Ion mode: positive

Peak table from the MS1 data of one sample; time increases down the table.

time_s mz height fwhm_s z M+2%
440 161.132 4.2e3 3 - -
440 543.415 4.0e3 2 2 -
440 131.002 3.9e3 3 - -
440 340.395 3.9e3 4 - -
440 393.232 1.6e4 3 1 -
440 576.909 1.5e4 3 1 -
440 265.250 9.4e3 3 - -
440 539.160 8.3e3 3 1 35
440 558.389 7.2e3 4 - -
440 671.454 5.3e3 3 1 -
440 384.245 5.2e3 2 2 -
440 175.147 4.0e3 3 - -
440 399.265 1.3e4 3 - -
440 508.435 8.8e3 2 1 -
440 313.252 5.2e3 3 1 -
440 387.290 4.5e3 2 1 -
441 335.153 9.3e3 4 - -
441 222.125 8.8e3 3 2 -
441 489.253 6.2e3 2 1 -
441 261.223 5.6e3 2 - -
441 369.209 3.8e3 3 - -
442 490.424 9.7e3 4 1 -
442 326.305 8.2e3 4 1 -
442 142.979 5.3e3 9 - -
443 401.220 3.8e3 3 - -
443 299.260 1.4e4 2 1 -
443 229.139 4.4e3 3 - -
444 217.104 5.2e3 2 - -
444 361.235 1.1e4 11 1 -
444 735.421 1.0e4 3 1 14
444 184.985 6.9e3 61 - -
445 735.415 9.6e3 2 1 15
446 514.327 1.2e4 4 - -
446 372.274 4.2e3 13 2 -
446 369.186 7.1e3 3 - -
446 308.189 6.7e3 3 1 -
446 494.354 6.0e3 2 1 -
446 326.165 4.9e3 3 - -
446 546.485 4.7e3 18 1 -
446 381.298 1.3e4 3 1 -
446 867.542 7.7e3 7 - -
447 427.301 4.5e3 4 - -
447 558.389 1.0e4 3 1 -
447 435.181 6.6e3 3 1 -
448 351.217 1.5e4 3 1 13
448 293.225 8.0e3 3 1 -
448 728.574 7.0e3 4 - -
448 540.341 6.9e3 3 - -
448 383.165 5.0e3 2 1 -
448 261.130 4.4e3 8 - -
448 269.227 4.5e3 3 - -
448 229.142 4.3e3 3 - -
448 406.263 4.3e3 7 - -
449 584.405 9.8e3 4 1 -
449 560.407 6.5e3 4 1 -
449 287.236 5.0e3 4 - -
449 744.567 4.4e3 5 - -
449 361.167 1.1e4 2 - -
449 480.343 6.1e3 4 - -
449 363.163 4.1e3 3 1 -
449 133.063 3.8e3 66 - -
449 405.260 1.6e4 7 - -
449 378.299 4.7e3 6 - -
450 343.286 2.0e4 11 1 -
450 125.083 7.3e3 11 - -
450 679.416 5.1e3 2 1 -
450 438.308 3.9e3 11 - -
450 325.272 9.1e3 3 1 -
450 251.237 5.1e3 3 - -
450 142.984 4.2e3 5 - -
450 217.107 5.3e3 6 - -
450 191.124 4.1e3 3 - -
450 149.081 4.0e3 11 - -
450 321.213 1.0e4 2 - -
450 280.098 5.9e3 2 - -
450 151.034 5.7e3 1 - -
451 354.286 4.2e3 35 - -
451 256.263 1.8e4 4 - -
451 222.129 6.1e3 2 - -
451 744.576 5.2e3 2 - -
451 229.142 4.6e3 7 - -
451 313.253 6.9e3 3 1 -
452 289.254 1.9e4 2 1 -
452 210.128 1.3e4 3 2 -
452 728.575 7.4e3 3 - -
452 400.272 5.8e3 19 - -
452 255.232 1.4e4 3 - -
452 363.288 9.0e3 3 1 -
452 465.253 8.2e3 3 - -
452 271.242 5.2e3 2 - -
452 334.203 1.3e4 3 1 -
452 318.227 1.1e4 3 1 16
452 385.347 1.0e4 3 1 -
452 293.179 1.0e4 3 1 -
452 299.197 4.4e3 3 - -
452 723.495 4.1e3 7 - -
452 163.149 4.0e3 6 - -
454 377.185 2.1e4 3 2 -
454 159.077 2.0e4 3 1 -
454 735.676 1.5e4 3 - -
454 753.362 1.1e4 2 1 44
454 804.399 1.0e4 3 1 -
454 325.139 9.6e3 3 - -
454 360.210 8.8e3 3 2 -
454 378.184 8.6e3 3 2 -
454 529.255 8.4e3 3 - -
454 585.316 4.0e3 3 - -
454 805.401 3.9e3 3 - -
454 484.436 2.3e4 2 1 -
455 563.266 9.2e3 4 1 -
455 757.374 5.2e3 4 1 -
455 327.215 2.3e4 3 1 15
455 259.170 1.6e4 3 1 -
455 128.062 7.0e3 3 - -
455 717.683 6.5e3 2 - -
455 131.086 5.5e3 3 - -
455 209.155 4.5e3 3 - -
455 346.273 3.9e3 3 - -
455 850.551 2.3e4 3 1 8
455 804.549 2.2e4 3 - -
455 327.219 2.2e4 3 1 16
455 118.066 2.0e4 22 - -
455 733.380 1.8e4 2 1 -
455 669.417 1.4e4 5 1 10
455 359.167 1.2e4 3 - -
455 207.138 1.2e4 3 - -
455 687.387 1.2e4 3 1 40
455 605.550 1.1e4 31 1 -
455 603.534 1.1e4 29 1 -
455 627.533 9.7e3 32 1 -
455 766.569 9.5e3 3 1 -
455 744.573 8.7e3 25 - -
455 245.227 7.5e3 3 - -
455 217.158 7.4e3 1 - -
455 755.537 7.4e3 3 - -
455 411.182 7.2e3 5 - -
455 796.591 7.2e3 2 - -
455 812.610 6.9e3 17 - -
455 666.483 6.9e3 3 1 27
455 203.180 6.2e3 3 - -
455 115.054 6.1e3 3 - -
455 223.170 5.9e3 3 - -
455 249.185 5.2e3 2 - -
455 177.164 5.2e3 3 - -
455 633.521 5.2e3 3 1 -
455 813.684 4.9e3 17 1 -
455 171.117 4.8e3 2 - -
455 703.844 4.8e3 3 - -
455 135.118 4.8e3 6 - -
455 191.179 4.6e3 3 - -
455 675.431 4.2e3 3 1 -
455 731.602 4.1e3 26 - -
455 575.505 4.0e3 34 - -
455 601.519 3.9e3 30 1 -
455 121.101 3.8e3 3 - -
455 460.288 3.7e3 3 - -
456 746.597 1.7e4 39 1 8
456 772.615 1.6e4 37 1 38
456 364.163 9.2e3 3 - -
456 577.520 6.9e3 37 1 -
456 770.607 5.9e3 6 1 -
456 365.160 5.9e3 3 - -
456 417.199 4.2e3 3 - -
456 339.293 3.8e3 6 - -
456 760.864 2.3e4 36 - -
456 480.345 8.0e3 3 - -
457 657.494 5.9e3 2 1 -
457 673.466 9.5e3 3 1 -
457 536.472 5.1e3 3 1 -
457 415.236 1.5e4 3 - -
457 239.234 1.1e4 3 - -
457 425.287 8.3e3 3 - -
457 205.633 8.2e3 3 2 -
457 350.761 5.5e3 2 - -
457 342.270 4.8e3 2 2 -
457 564.906 4.1e3 3 - -
457 399.257 6.0e3 4 - -
457 438.301 4.2e3 2 - -
458 544.375 6.8e3 4 1 -
458 338.340 4.9e3 14 - -
459 174.128 4.3e3 3 - -
459 343.286 1.4e4 10 2 -
459 125.083 6.9e3 12 - -
459 217.107 4.7e3 5 - -
459 353.233 4.5e3 2 - -
459 247.167 4.4e3 3 - -
459 385.180 4.3e3 3 - -
460 506.360 4.2e3 4 - -
461 583.325 6.0e3 12 - -
461 259.242 5.4e3 3 - -
461 443.215 4.4e3 3 - -
461 792.585 9.5e3 3 - -
461 623.315 8.6e3 14 1 -
461 437.195 6.8e3 10 1 -
461 749.510 4.9e3 3 - -
461 753.524 4.6e3 3 - -
461 723.495 2.2e4 3 - -
461 766.571 2.1e4 3 1 -
461 725.830 2.1e4 2 - -
461 459.285 1.8e4 19 1 -
